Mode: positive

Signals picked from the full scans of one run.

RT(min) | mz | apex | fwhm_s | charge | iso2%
17.19 | 1347.878 | 6.2e1 | 2 | - | -
17.19 | 645.620 | 5.2e1 | 6 | - | -
17.19 | 777.528 | 4.7e1 | 8 | - | -
17.19 | 702.424 | 3.8e1 | 5 | - | -
17.19 | 778.546 | 2.9e1 | 2 | - | -
17.19 | 619.428 | 2.2e1 | 4 | - | -
17.20 | 702.688 | 5.7e1 | 19 | - | -
17.20 | 642.582 | 5.6e1 | 9 | - | -
17.20 | 651.658 | 5.3e1 | 8 | - | -
17.20 | 508.486 | 5.2e1 | 4 | - | -
17.20 | 1083.784 | 4.5e1 | 4 | - | -
17.20 | 523.505 | 4.0e1 | 9 | - | -
17.20 | 659.618 | 4.0e1 | 4 | - | -
17.20 | 906.807 | 3.1e1 | 5 | - | -
17.20 | 438.394 | 2.6e1 | 7 | - | -
17.21 | 628.577 | 6.9e1 | 9 | - | -
17.21 | 743.500 | 6.2e1 | 7 | - | -
17.21 | 637.641 | 6.0e1 | 8 | - | -
17.21 | 656.602 | 5.9e1 | 5 | - | -
17.21 | 551.533 | 5.7e1 | 18 | - | -
17.21 | 770.852 | 5.4e1 | 8 | - | -
17.21 | 597.614 | 5.0e1 | 5 | - | -
17.21 | 631.605 | 4.9e1 | 5 | - | -
17.21 | 974.813 | 2.8e1 | 7 | - | -
17.22 | 565.546 | 6.4e1 | 3 | - | -
17.22 | 672.645 | 6.3e1 | 4 | - | -
17.22 | 611.625 | 5.0e1 | 17 | - | -
17.22 | 511.501 | 4.2e1 | 6 | - | -
17.22 | 490.432 | 2.4e1 | 5 | - | -
17.22 | 938.767 | 2.4e1 | 5 | - | -
17.22 | 727.677 | 2.2e1 | 5 | - | -
17.22 | 149.935 | 1.8e1 | 6 | - | -
17.22 | 583.884 | 1.2e1 | 5 | - | -
17.23 | 634.876 | 6.9e1 | 13 | - | -
17.23 | 619.593 | 6.8e1 | 22 | - | -
17.23 | 591.557 | 5.9e1 | 7 | - | -
17.23 | 597.600 | 5.7e1 | 5 | - | -
17.23 | 469.923 | 4.7e1 | 6 | - | -
17.23 | 575.525 | 4.5e1 | 5 | - | -
17.23 | 671.626 | 4.3e1 | 6 | - | -
